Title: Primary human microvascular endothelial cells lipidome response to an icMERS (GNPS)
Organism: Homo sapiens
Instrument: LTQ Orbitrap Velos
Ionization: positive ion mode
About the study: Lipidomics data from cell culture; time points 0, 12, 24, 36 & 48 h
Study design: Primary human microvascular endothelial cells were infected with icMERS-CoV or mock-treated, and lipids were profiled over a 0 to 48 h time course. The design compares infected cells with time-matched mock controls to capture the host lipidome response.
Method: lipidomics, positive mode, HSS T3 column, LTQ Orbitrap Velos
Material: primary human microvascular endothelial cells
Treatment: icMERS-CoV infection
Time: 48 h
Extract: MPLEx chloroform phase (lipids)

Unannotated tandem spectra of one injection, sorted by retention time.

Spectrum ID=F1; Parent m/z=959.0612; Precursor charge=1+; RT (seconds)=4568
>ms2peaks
	942.098 <999>
	941.086 <637>
	924.215 <183>
	659.805 <81>
	923.105 <59>
	631.644 <41>
	603.711 <41>
	899.013 <34>
	860.259 <32>
	687.805 <30>
	927.196 <30>
	576.378 <26>
	356.410 <22>
	225.177 <20>

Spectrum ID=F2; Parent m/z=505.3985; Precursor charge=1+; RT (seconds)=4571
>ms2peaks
	123.118 <999>
	487.682 <463>
	252.265 <459>
	97.101 <457>
	304.954 <443>
	190.109 <442>
	177.791 <440>
	499.126 <407>
	439.438 <398>

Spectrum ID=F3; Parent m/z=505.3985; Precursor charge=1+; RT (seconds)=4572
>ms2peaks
	487.515 <999>
	497.069 <270>
	488.468 <244>
	445.739 <124>
	377.372 <107>
	447.379 <103>
	497.732 <98>
	365.447 <87>
	381.408 <86>
	473.471 <82>
	448.361 <73>
	393.156 <71>
	491.860 <66>
	391.442 <60>

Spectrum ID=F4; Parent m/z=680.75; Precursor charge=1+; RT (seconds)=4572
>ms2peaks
	357.392 <999>
	358.395 <508>
	356.389 <485>
	339.382 <77>
	340.385 <40>
	338.378 <40>

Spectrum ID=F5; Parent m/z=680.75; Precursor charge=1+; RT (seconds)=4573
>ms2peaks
	357.436 <999>
	358.402 <525>
	356.431 <457>

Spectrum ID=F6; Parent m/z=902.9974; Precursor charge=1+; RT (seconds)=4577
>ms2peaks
	886.049 <999>
	885.090 <371>
	603.616 <219>
	590.750 <118>
	591.754 <62>
	646.751 <62>
	647.778 <43>

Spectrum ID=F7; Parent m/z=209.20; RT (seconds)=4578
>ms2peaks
	191.085 <999>
	149.055 <973>
	167.068 <716>
	182.225 <201>
	139.141 <140>
	95.126 <24>
	206.081 <23>
	153.176 <18>
	121.019 <18>

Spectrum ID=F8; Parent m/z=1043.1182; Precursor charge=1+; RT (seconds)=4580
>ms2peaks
	1028.209 <999>
	1010.139 <892>
	1027.259 <153>
	992.157 <149>
	971.300 <61>
	989.141 <47>
	1008.710 <35>
	650.809 <23>
	689.812 <20>
	1029.274 <19>
	750.755 <17>
	1013.097 <17>
	990.003 <16>
	566.579 <15>

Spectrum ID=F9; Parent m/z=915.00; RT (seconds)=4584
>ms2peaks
	898.029 <999>
	897.113 <544>
	880.118 <236>
	884.036 <198>
	646.701 <190>
	645.787 <139>
	885.074 <130>
	886.058 <88>
	879.036 <77>
	590.642 <76>
	887.081 <73>
	896.196 <71>
	604.689 <65>
	618.730 <58>

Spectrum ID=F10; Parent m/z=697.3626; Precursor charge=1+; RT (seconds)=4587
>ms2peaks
	680.425 <999>
	679.814 <639>
	340.036 <498>
	305.349 <412>
	580.751 <407>
	678.806 <298>
	322.727 <197>
	639.484 <121>
	566.787 <100>
	641.720 <81>
	552.785 <76>
	209.253 <73>
	482.675 <57>
	524.729 <51>

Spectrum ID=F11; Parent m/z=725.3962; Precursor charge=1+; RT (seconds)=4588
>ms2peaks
	608.730 <999>
	351.385 <817>
	708.540 <405>
	340.049 <254>
	707.640 <237>
	333.404 <146>
	594.703 <115>
	364.347 <81>
	706.929 <77>
	666.974 <70>
	580.676 <63>
	695.610 <55>
	365.255 <53>
	350.043 <51>

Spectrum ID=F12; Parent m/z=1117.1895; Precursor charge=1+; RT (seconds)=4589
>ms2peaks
	1099.296 <999>
	1082.301 <427>
	1100.310 <315>
	1064.277 <281>
	1054.300 <263>
	1052.340 <256>
	1034.310 <240>
	1046.282 <233>
	1098.425 <168>
	1079.460 <141>
	1078.305 <139>
	992.331 <132>
	1068.273 <122>
	1044.279 <107>

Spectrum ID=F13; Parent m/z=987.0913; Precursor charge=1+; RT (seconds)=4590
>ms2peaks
	987.092 <999>
	959.061 <65>
	713.417 <65>
	109.101 <60>
	661.521 <59>
	419.886 <59>
	759.970 <57>
	111.116 <56>
	844.997 <56>
	961.754 <56>
	869.054 <56>
	721.373 <55>
	656.528 <54>
	99.087 <53>

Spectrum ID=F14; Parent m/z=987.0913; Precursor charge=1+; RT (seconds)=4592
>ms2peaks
	970.140 <999>
	969.412 <639>
	968.627 <150>
	659.751 <121>
	631.853 <104>
	687.795 <102>
	370.412 <97>
	929.055 <71>
	945.285 <54>
	951.472 <49>
	952.268 <47>
	239.284 <43>
	704.697 <37>
	957.313 <37>

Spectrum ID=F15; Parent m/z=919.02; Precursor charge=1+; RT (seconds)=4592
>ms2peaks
	900.000 <999>
	356.388 <592>
	338.379 <544>
	872.963 <474>
	901.003 <415>
	111.117 <337>
	576.633 <298>
	835.360 <267>
	327.705 <220>
	301.870 <210>
	91.092 <194>
	101.926 <190>

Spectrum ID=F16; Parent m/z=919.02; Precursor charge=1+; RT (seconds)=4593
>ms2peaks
	902.131 <999>
	901.230 <455>
	872.964 <139>
	900.364 <122>
	590.789 <107>
	680.837 <93>
	887.221 <92>
	859.070 <88>
	338.393 <73>
	619.629 <71>
	638.837 <63>
	646.878 <51>
	846.773 <46>
	874.120 <43>

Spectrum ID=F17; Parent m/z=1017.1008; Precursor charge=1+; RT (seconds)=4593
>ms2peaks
	201.128 <999>
	991.358 <335>
	537.278 <279>
	753.232 <275>
	537.983 <271>
	520.343 <269>
	259.205 <268>
	354.376 <267>
	887.059 <264>
	793.097 <262>
	114.856 <255>
	212.264 <251>
	757.592 <243>
	583.074 <226>

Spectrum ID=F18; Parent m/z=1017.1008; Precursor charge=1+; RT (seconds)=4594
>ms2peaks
	1000.148 <999>
	999.269 <78>
	981.193 <25>
	964.195 <22>
	982.239 <22>
	954.199 <17>
	969.273 <11>
	956.348 <10>

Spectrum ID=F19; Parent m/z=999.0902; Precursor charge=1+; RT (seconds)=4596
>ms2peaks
	981.232 <999>
	982.305 <555>
	964.272 <310>
	957.231 <157>
	901.180 <119>
	967.246 <111>
	941.212 <108>
	963.156 <98>
	943.189 <94>
	914.926 <79>
	949.219 <69>
	620.890 <58>
	925.249 <50>
	662.875 <42>

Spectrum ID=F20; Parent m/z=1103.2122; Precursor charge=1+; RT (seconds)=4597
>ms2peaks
	1047.982 <999>
	161.100 <630>
	161.168 <576>
	942.638 <555>
	942.740 <551>
	742.384 <547>
	262.021 <538>
	790.228 <538>
	114.129 <523>
	375.273 <506>
	289.935 <475>

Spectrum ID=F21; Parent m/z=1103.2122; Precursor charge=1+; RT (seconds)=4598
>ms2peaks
	1085.273 <999>
	1067.305 <122>
	1084.586 <92>
	1068.307 <82>
	1086.276 <56>
	1048.122 <37>
	1066.596 <25>
	1050.299 <20>
	1054.468 <14>

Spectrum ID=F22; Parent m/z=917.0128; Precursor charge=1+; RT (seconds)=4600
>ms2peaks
	900.076 <999>
	899.085 <404>
	871.058 <41>
	603.695 <36>
	339.394 <29>
	883.203 <27>
	882.060 <26>
	437.201 <22>
	507.675 <20>
	857.214 <19>
	356.355 <18>
	881.119 <17>
	576.681 <16>
	647.778 <15>

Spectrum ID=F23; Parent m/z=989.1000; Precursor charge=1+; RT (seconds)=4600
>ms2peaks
	171.113 <999>
	960.157 <553>
	124.114 <545>
	198.234 <511>
	356.391 <499>
	150.058 <487>
	277.900 <482>

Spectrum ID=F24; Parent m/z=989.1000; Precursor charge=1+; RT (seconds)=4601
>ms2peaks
	972.214 <999>
	971.070 <585>
	356.439 <171>
	957.059 <61>
	689.801 <59>
	372.395 <56>
	941.911 <53>
	954.164 <51>
	661.678 <50>
	324.395 <48>
	664.692 <43>
	633.628 <42>
	632.695 <40>
	891.217 <40>

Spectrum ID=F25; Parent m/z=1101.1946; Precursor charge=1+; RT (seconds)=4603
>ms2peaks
	1084.337 <999>
	1066.401 <962>
	1083.487 <693>
	1048.354 <350>
	1065.619 <244>
	802.082 <127>
	1067.196 <80>
	1082.530 <75>
	1025.333 <72>
	829.984 <57>
	1069.263 <51>
	1074.284 <45>
	1053.405 <43>
	997.671 <39>

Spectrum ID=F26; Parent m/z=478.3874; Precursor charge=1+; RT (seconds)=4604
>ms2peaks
	460.212 <999>
	461.381 <496>
	168.106 <173>
	420.145 <160>
	457.934 <151>
	433.491 <114>
	446.383 <105>
	468.849 <95>
	166.098 <93>
	443.282 <76>
	422.272 <75>
	407.183 <70>
	141.112 <69>
	308.370 <60>

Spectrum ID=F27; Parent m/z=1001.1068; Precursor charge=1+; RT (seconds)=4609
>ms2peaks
	984.232 <999>
	983.418 <586>
	966.211 <385>
	965.299 <128>
	982.601 <116>
	903.160 <103>
	342.342 <75>
	888.142 <66>
	971.273 <56>
	761.079 <56>
	678.811 <55>
	197.222 <49>
	663.883 <47>
	717.014 <41>

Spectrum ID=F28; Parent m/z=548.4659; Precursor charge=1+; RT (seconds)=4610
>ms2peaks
	530.540 <999>
	490.423 <791>
	531.473 <468>
	504.547 <375>
	539.894 <132>
	432.511 <129>
	298.328 <111>
	151.089 <110>
	266.292 <108>
	380.439 <103>
	265.290 <101>
	460.943 <101>
	493.215 <101>
	238.871 <101>

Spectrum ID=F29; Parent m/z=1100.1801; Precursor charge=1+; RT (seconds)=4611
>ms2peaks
	1083.203 <999>
	1065.289 <876>
	1082.245 <599>
	1064.448 <157>
	1047.308 <151>
	1084.047 <126>
	1044.013 <81>
	1068.089 <65>
	1066.529 <59>
	843.688 <49>
	1024.567 <43>
	746.876 <39>
	1012.306 <38>
	777.862 <38>

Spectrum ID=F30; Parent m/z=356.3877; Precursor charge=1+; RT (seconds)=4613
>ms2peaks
	338.450 <999>
	339.421 <171>
	300.434 <19>

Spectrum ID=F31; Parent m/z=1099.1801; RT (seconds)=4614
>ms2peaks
	1082.281 <999>
	1064.292 <676>
	1081.286 <648>
	1046.246 <173>
	1063.401 <150>
	1057.733 <102>
	1043.179 <80>
	1080.280 <73>
	1082.977 <63>
	1053.273 <59>
	803.015 <59>
	1039.447 <55>
	773.054 <55>
	986.216 <52>

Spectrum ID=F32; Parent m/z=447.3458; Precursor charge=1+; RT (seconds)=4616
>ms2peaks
	289.112 <999>
	141.124 <880>
	307.213 <375>
	85.118 <246>
	99.124 <235>
	149.014 <63>
	289.747 <31>
	167.104 <21>
	287.008 <17>

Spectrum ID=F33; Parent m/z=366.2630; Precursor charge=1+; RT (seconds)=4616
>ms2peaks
	309.149 <999>
	340.191 <235>
	348.316 <211>
	349.210 <116>
	322.262 <110>
	321.293 <110>
	306.292 <82>
	291.739 <52>
	339.379 <45>
	151.196 <41>
	330.406 <33>
	145.095 <29>
	109.128 <25>
	278.314 <24>

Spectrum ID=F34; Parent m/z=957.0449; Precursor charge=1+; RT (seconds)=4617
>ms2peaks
	940.100 <999>
	939.169 <262>
	922.201 <218>
	926.239 <53>
	688.904 <45>
	938.260 <44>
	928.278 <44>
	687.040 <40>
	921.202 <38>
	687.918 <33>
	927.217 <31>
	632.842 <21>
	729.958 <19>
	645.774 <18>

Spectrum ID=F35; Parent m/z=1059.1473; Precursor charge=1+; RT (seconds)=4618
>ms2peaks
	1042.244 <999>
	1041.265 <40>
	1024.246 <36>
	1006.250 <21>

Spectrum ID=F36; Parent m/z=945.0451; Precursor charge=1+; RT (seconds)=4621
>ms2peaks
	928.137 <999>
	927.256 <147>
	926.282 <47>
	916.296 <11>

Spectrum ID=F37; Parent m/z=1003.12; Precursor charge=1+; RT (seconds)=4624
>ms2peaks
	986.057 <999>
	985.025 <711>
	968.440 <151>
	984.055 <115>
	967.248 <106>
	554.630 <102>
	655.381 <87>
	689.540 <86>
	917.591 <86>
	929.297 <86>
	947.198 <78>
	647.063 <73>
	742.727 <70>
	986.977 <69>

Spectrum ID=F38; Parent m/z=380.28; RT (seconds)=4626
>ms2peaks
	362.278 <999>
	363.255 <755>
	320.293 <511>
	323.250 <305>
	268.236 <271>
	335.339 <232>
	229.063 <220>
	321.266 <207>
	352.352 <198>
	122.942 <192>
	246.301 <189>
	364.174 <181>
	266.217 <171>
	288.313 <156>

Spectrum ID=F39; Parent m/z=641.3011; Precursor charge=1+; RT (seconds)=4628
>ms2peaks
	624.208 <999>
	267.231 <581>
	339.966 <137>
	623.003 <106>
	524.695 <69>
	583.628 <48>
	283.348 <40>
	581.107 <32>
	270.248 <28>
	633.422 <23>
	249.257 <22>
	593.413 <20>
	620.457 <19>
	162.105 <18>

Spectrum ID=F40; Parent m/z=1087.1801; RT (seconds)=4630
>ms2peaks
	1070.219 <999>
	1052.210 <559>
	1034.251 <108>
	1052.930 <39>
	1070.824 <27>
	1013.458 <27>
	1068.754 <15>

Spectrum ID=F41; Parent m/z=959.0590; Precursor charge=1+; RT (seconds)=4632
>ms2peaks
	942.173 <999>
	941.177 <622>
	646.810 <319>
	647.803 <202>

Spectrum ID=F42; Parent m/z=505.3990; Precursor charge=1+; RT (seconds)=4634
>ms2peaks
	487.479 <999>
	488.530 <372>
	469.745 <224>
	447.424 <186>
	393.286 <135>
	282.218 <107>
	123.126 <104>
	497.503 <92>
	268.701 <90>
	459.187 <82>
	137.152 <72>
	470.487 <68>
	319.310 <62>
	475.480 <61>

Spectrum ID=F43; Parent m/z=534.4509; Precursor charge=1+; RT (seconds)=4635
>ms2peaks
	296.324 <999>
	516.541 <996>
	517.464 <900>
	475.214 <434>
	476.365 <422>
	506.298 <326>
	474.125 <283>
	394.449 <175>
	525.323 <167>
	500.215 <155>
	341.137 <145>
	518.474 <142>
	291.278 <140>

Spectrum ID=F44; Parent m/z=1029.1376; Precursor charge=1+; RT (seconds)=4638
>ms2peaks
	1013.206 <999>
	1012.325 <453>
	1011.397 <186>
	684.908 <46>
	496.531 <42>
	371.389 <41>
	914.523 <39>
	370.396 <36>
	727.067 <35>
	743.861 <34>
	1000.301 <34>
	970.070 <34>
	904.132 <34>
	435.293 <31>

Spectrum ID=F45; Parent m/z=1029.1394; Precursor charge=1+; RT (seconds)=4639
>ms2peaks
	1012.058 <999>
	1011.037 <348>
	370.276 <66>
	994.159 <63>
	998.811 <34>
	337.232 <34>
	969.094 <33>
	356.399 <30>
	913.521 <30>
	745.197 <29>
	324.397 <24>
	931.123 <23>
	861.124 <22>
	997.171 <20>

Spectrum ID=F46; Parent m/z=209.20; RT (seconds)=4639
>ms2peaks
	191.000 <999>
	149.093 <971>
	167.070 <475>
	139.153 <150>
	168.028 <25>
	173.191 <11>

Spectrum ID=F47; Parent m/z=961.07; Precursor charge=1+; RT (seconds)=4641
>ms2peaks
	944.131 <999>
	943.366 <818>
	942.238 <671>
	647.896 <229>
	648.926 <100>
	926.001 <95>
	646.971 <84>
	633.765 <84>
	577.680 <81>
	661.769 <77>
	605.658 <76>

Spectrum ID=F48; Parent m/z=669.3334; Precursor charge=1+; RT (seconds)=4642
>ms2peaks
	652.196 <999>
	295.320 <708>
	340.032 <306>
	552.636 <215>
	277.309 <145>
	650.770 <84>
	550.945 <65>
	609.811 <56>
	649.996 <49>
	613.836 <29>
	606.653 <28>
	652.999 <28>
	597.357 <24>
	611.667 <22>

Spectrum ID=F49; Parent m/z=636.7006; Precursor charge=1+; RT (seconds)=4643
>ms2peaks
	618.756 <999>
	619.755 <651>
	352.405 <247>
	581.270 <115>
	356.405 <80>

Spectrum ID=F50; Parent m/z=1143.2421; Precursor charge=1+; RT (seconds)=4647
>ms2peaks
	1125.267 <999>
	1126.343 <578>
	819.049 <267>
	1085.237 <251>
	1067.203 <221>
	1108.284 <196>
	869.922 <150>
	847.796 <148>
	1141.080 <134>
	832.834 <133>
	1095.066 <120>
	1107.288 <117>
	549.644 <115>
	816.920 <107>

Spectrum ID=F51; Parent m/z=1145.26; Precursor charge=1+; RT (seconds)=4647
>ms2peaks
	857.491 <999>
	833.254 <987>
	923.415 <945>
	518.957 <943>
	415.651 <836>
	519.455 <805>

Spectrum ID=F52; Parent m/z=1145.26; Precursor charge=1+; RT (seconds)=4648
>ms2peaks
	1127.209 <999>
	1090.128 <251>
	1109.348 <121>
	1110.341 <94>
	1143.206 <67>
	1128.232 <54>
	1096.573 <46>
	625.026 <45>
	723.433 <45>
	1107.354 <39>
	1092.361 <37>
	892.667 <36>
	1108.584 <33>
	1083.302 <32>

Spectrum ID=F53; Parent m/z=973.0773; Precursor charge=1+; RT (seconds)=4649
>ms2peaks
	956.194 <999>
	955.102 <392>
	660.749 <120>
	818.816 <113>
	690.702 <104>
	940.257 <94>
	328.368 <92>
	647.634 <90>
	310.363 <81>
	356.257 <80>
	935.142 <71>
	677.868 <66>
	688.813 <66>
	635.915 <66>

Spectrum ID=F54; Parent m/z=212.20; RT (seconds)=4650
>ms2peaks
	141.122 <999>
	195.202 <662>
	152.097 <558>
	166.179 <524>
	194.228 <431>
	155.182 <234>
	169.212 <201>
	126.105 <191>
	154.192 <182>
	153.136 <145>
	136.079 <118>
	183.206 <97>
	171.010 <92>
	170.078 <79>

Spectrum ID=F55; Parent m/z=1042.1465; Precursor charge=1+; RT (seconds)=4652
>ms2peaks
	1026.241 <999>
	1025.290 <561>
	1008.334 <290>
	687.714 <131>
	715.732 <80>
	790.531 <70>
	873.569 <67>
	1009.421 <64>
	1007.117 <59>
	945.306 <53>
	983.533 <52>
	969.309 <51>
	987.181 <48>
	478.740 <48>

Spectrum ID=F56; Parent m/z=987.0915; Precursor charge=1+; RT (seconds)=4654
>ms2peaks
	970.220 <999>
	969.411 <302>
	968.591 <108>
	631.681 <90>
	687.728 <85>
	926.978 <70>
	951.977 <67>
	662.881 <55>
	660.729 <47>
	914.035 <35>
	929.229 <35>
	659.664 <35>
	664.908 <34>
	603.652 <31>

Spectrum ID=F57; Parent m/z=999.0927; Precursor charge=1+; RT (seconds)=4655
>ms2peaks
	982.122 <999>
	981.166 <625>
	964.182 <335>
	969.198 <171>
	730.898 <121>
	963.088 <108>
	730.003 <77>
	970.410 <63>
	688.876 <54>
	660.683 <51>
	884.065 <49>
	971.301 <47>
	687.845 <43>
	659.905 <42>

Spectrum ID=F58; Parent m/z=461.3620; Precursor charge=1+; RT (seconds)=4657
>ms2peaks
	289.093 <999>
	141.153 <774>
	303.124 <765>
	155.137 <741>
	307.178 <448>
	99.096 <403>
	321.193 <296>
	149.077 <113>
	167.109 <68>
	443.349 <58>
	301.838 <39>
	444.361 <38>
	401.436 <26>
	405.437 <19>

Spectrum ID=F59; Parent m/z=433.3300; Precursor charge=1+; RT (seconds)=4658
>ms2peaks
	141.113 <999>
	289.175 <951>
	275.144 <905>
	127.080 <801>
	307.245 <393>
	293.166 <321>
	149.090 <263>
	415.441 <167>
	320.981 <119>
	416.334 <112>
	287.758 <47>
	123.131 <46>
	322.928 <44>
	167.049 <43>

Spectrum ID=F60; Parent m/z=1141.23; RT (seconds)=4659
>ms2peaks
	1124.450 <999>
	1106.325 <588>
	1123.319 <337>
	1088.372 <96>
	1122.467 <85>
	535.586 <48>
	1083.858 <44>
	817.142 <41>
	1085.350 <38>
	689.647 <35>
	325.311 <35>
	856.137 <35>
	479.477 <32>
	1098.183 <32>

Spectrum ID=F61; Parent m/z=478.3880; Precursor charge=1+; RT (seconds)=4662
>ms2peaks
	419.853 <999>
	102.128 <460>
	360.839 <409>
	322.914 <278>
	304.904 <214>
	167.994 <172>
	103.131 <97>
	263.901 <91>
	245.891 <30>
	417.859 <27>
	141.860 <24>
	234.278 <22>
	91.973 <20>

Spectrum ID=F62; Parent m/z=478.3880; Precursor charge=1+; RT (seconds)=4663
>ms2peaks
	460.319 <999>
	461.313 <351>
	462.222 <124>
	102.135 <110>
	418.994 <104>
	419.847 <90>
	109.055 <82>
	377.323 <75>
	123.114 <65>
	279.198 <59>
	341.255 <57>
	167.984 <56>
	225.162 <49>
	433.329 <48>

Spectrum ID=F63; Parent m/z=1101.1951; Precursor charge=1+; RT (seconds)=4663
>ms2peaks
	201.128 <999>
	1101.196 <195>
	173.096 <192>
	243.175 <71>
	686.902 <56>
	1097.137 <54>
	389.021 <53>
	834.364 <50>
	682.987 <50>
	592.216 <48>
	151.813 <47>
	602.584 <47>
	187.929 <45>
	222.938 <44>

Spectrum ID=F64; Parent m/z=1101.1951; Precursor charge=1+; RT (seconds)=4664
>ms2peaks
	1085.254 <999>
	1084.372 <107>
	1067.244 <24>
	1049.146 <16>

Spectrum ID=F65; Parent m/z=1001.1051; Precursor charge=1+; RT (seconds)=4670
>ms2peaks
	984.204 <999>
	983.127 <715>
	966.247 <155>
	965.500 <111>
	338.417 <94>
	763.024 <61>
	762.079 <59>
	941.192 <59>
	955.142 <51>
	510.810 <49>
	921.182 <45>
	776.313 <44>
	771.496 <44>
	944.979 <43>

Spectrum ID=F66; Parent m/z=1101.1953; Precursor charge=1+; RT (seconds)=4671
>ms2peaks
	1101.179 <999>
	201.127 <352>
	992.204 <163>
	127.899 <158>
	911.729 <155>
	97.000 <154>
	508.146 <143>
	318.212 <141>
	563.302 <138>
	275.123 <129>

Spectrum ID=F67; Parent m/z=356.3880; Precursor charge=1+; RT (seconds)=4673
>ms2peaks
	338.402 <999>
	339.417 <191>
	300.343 <30>
	296.273 <14>

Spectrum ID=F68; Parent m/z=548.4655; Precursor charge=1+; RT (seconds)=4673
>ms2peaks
	490.335 <999>
	281.264 <160>
	104.134 <137>
	250.763 <136>
	500.701 <126>
	103.931 <118>
	116.904 <116>

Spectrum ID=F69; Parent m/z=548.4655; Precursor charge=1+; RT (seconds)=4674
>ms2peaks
	530.445 <999>
	490.338 <918>
	531.336 <784>
	475.571 <191>
	488.678 <191>
	394.284 <158>
	491.363 <158>
	503.407 <152>
	487.766 <123>
	541.191 <123>
	137.093 <109>
	486.513 <107>
	434.455 <104>
	520.365 <100>

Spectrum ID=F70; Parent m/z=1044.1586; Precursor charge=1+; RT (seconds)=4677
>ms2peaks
	1028.088 <999>
	1027.152 <676>
	1028.809 <263>
	1010.441 <246>
	1015.156 <202>
	959.189 <182>
	1013.201 <157>
	860.267 <140>
	1007.083 <128>
	662.827 <92>
	947.081 <88>
	791.546 <86>
	985.114 <85>
	967.550 <82>

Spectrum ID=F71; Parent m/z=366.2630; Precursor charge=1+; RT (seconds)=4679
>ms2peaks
	309.013 <999>
	340.171 <224>
	322.383 <222>
	348.400 <137>
	311.293 <104>
	349.358 <104>
	324.338 <72>
	292.349 <68>
	320.357 <63>
	225.197 <52>
	310.313 <52>
	252.122 <45>
	293.060 <43>
	268.240 <41>

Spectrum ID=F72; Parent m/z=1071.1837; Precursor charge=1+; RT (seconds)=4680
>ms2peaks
	1054.290 <999>
	1053.290 <641>
	1052.423 <176>
	1036.371 <111>
	1013.232 <91>
	1035.161 <80>
	1051.143 <65>
	983.205 <39>
	1011.499 <38>
	684.717 <35>
	728.868 <31>
	225.245 <30>
	772.052 <29>
	785.177 <29>

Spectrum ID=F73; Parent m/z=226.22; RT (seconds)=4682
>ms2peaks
	180.225 <999>
	208.144 <753>
	209.223 <544>
	185.211 <325>
	58.073 <279>
	168.189 <233>
	193.177 <210>
	152.196 <190>
	186.115 <88>
	210.227 <70>
	150.175 <65>
	170.207 <55>
	181.129 <49>
	94.937 <44>

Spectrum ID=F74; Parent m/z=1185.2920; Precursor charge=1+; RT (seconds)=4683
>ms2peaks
	1167.456 <999>
	1168.387 <630>
	1150.301 <475>
	1129.110 <189>
	1109.508 <141>
	1132.621 <140>
	888.908 <136>
	1183.239 <120>
	570.548 <109>
	1130.373 <108>
	1166.578 <90>
	687.701 <80>
	1140.218 <79>
	843.036 <77>

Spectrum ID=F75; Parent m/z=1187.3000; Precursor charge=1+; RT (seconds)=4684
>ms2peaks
	1169.390 <999>
	1132.187 <157>
	1131.521 <126>
	1151.330 <100>
	1152.243 <83>
	1138.455 <59>
	1170.389 <35>
	1155.214 <34>
	1149.425 <34>
	1066.365 <34>
	915.129 <32>
	1117.206 <32>
	1063.259 <32>
	751.829 <32>

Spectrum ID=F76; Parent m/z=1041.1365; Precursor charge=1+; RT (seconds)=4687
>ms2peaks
	1041.135 <999>
	1023.102 <45>
	1024.102 <42>
	109.101 <41>
	123.117 <38>
	1011.119 <37>
	264.209 <32>
	415.123 <32>
	530.013 <32>
	980.269 <31>
	163.012 <29>
	146.068 <28>
	413.762 <28>
	279.125 <28>

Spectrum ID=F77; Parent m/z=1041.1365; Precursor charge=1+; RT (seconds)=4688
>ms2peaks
	1024.245 <999>
	1023.143 <391>
	1006.101 <309>
	943.147 <115>
	1011.374 <87>
	477.365 <61>
	1005.204 <59>
	789.301 <50>
	985.108 <50>
	999.198 <44>
	981.146 <41>
	715.783 <40>
	1009.116 <40>
	770.877 <37>

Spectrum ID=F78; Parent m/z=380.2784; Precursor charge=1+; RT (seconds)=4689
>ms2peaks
	362.409 <999>
	322.201 <519>
	344.382 <433>
	320.286 <332>
	324.369 <316>
	351.337 <286>
	329.273 <254>
	321.353 <230>
	332.336 <180>
	268.152 <170>
	257.239 <162>
	338.339 <162>
	295.205 <120>
	109.140 <116>

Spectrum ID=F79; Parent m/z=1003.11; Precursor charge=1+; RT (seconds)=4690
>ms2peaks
	985.330 <999>
	986.156 <838>
	943.973 <113>
	680.695 <105>
	717.893 <102>
	491.443 <99>
	512.686 <97>
	576.453 <89>
	679.939 <87>
	984.267 <82>
	968.533 <74>
	700.615 <70>
	890.641 <69>
	326.387 <63>

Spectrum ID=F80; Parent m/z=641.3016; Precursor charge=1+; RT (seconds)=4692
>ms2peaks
	624.180 <999>
	267.188 <535>
	340.040 <264>
	622.723 <87>
	249.241 <46>
	583.596 <38>
	524.799 <35>
	625.006 <31>
	324.269 <27>
	267.901 <22>
	283.269 <20>
	431.500 <17>
	453.330 <15>
	612.656 <14>

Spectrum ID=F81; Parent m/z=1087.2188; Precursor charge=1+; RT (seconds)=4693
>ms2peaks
	1069.191 <999>
	1070.223 <655>
	1052.263 <241>
	1026.998 <177>
	844.102 <171>
	959.177 <143>
	580.558 <102>
	583.357 <91>
	1055.291 <90>
	1028.773 <84>
	1041.136 <79>
	1031.048 <74>
	775.790 <73>
	454.216 <72>

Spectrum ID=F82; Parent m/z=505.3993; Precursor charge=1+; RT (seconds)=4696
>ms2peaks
	121.028 <999>
	225.131 <820>
	295.167 <777>
	177.199 <766>

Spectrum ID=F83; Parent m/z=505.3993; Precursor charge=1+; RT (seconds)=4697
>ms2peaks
	487.590 <999>
	497.015 <228>
	411.306 <173>
	447.416 <161>
	374.713 <146>
	371.426 <143>
	445.323 <132>
	431.515 <121>
	452.272 <114>
	129.128 <104>
	408.496 <99>
	422.496 <94>
	239.304 <83>
	153.075 <78>

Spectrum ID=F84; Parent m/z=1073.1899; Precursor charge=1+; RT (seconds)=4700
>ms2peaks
	1073.177 <999>
	1056.118 <822>
	1054.984 <355>
	1037.177 <61>
	1010.160 <48>
	1033.470 <48>
	515.612 <35>
	666.773 <30>
	966.168 <29>
	830.521 <27>
	624.792 <25>
	917.887 <24>
	1034.395 <23>
	395.437 <21>

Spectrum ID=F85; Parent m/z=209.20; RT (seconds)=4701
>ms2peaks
	149.031 <999>
	191.026 <882>
	167.109 <605>
	168.050 <24>
	153.191 <13>

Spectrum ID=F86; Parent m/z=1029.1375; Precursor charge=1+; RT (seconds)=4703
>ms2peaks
	1012.260 <999>
	1011.350 <288>
	1010.249 <98>
	356.442 <78>
	211.231 <49>
	538.676 <47>
	999.055 <45>
	774.791 <34>
	991.508 <31>
	994.388 <27>
	371.168 <27>
	1017.215 <25>
	828.573 <24>
	675.324 <23>

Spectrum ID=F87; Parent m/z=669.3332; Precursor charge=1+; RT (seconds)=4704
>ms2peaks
	652.298 <999>
	295.302 <791>
	340.040 <280>
	552.699 <180>
	277.314 <116>
	650.771 <111>
	609.682 <52>
	550.830 <46>
	365.904 <35>
	613.701 <28>
	294.268 <26>
	312.376 <26>
	400.863 <25>
	436.210 <24>

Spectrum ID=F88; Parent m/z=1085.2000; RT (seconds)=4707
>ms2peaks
	1068.333 <999>
	1067.443 <616>
	1066.715 <267>
	1050.424 <261>
	1049.544 <125>
	1053.150 <113>
	1055.364 <102>
	985.989 <85>
	987.245 <61>
	588.925 <60>
	1047.636 <58>
	1032.475 <56>
	746.945 <52>
	832.895 <52>

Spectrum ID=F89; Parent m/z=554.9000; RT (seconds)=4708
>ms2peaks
	537.832 <999>
	536.589 <174>
	297.325 <75>
	357.406 <40>
	538.860 <38>
	497.341 <25>
	288.254 <21>
	456.092 <20>
	532.619 <14>
	496.544 <14>
	313.222 <13>
	491.599 <12>

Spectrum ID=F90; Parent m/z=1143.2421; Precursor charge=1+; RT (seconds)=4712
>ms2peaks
	1126.236 <999>
	1125.185 <85>
	891.650 <60>
	1108.256 <36>
	1126.863 <26>
	369.325 <19>
	621.963 <19>
	1039.526 <14>
	1090.310 <13>
	749.895 <12>
	1023.260 <12>
	1080.218 <12>
	892.427 <11>
	1101.528 <11>

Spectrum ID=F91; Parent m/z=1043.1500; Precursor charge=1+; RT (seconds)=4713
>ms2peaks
	1043.145 <999>
	1026.233 <854>
	1025.449 <655>
	1008.331 <285>
	715.694 <103>
	930.147 <81>
	760.934 <73>
	687.792 <72>
	983.670 <71>
	1009.254 <68>
	1007.125 <64>
	356.366 <63>
	803.154 <58>
	1011.353 <58>
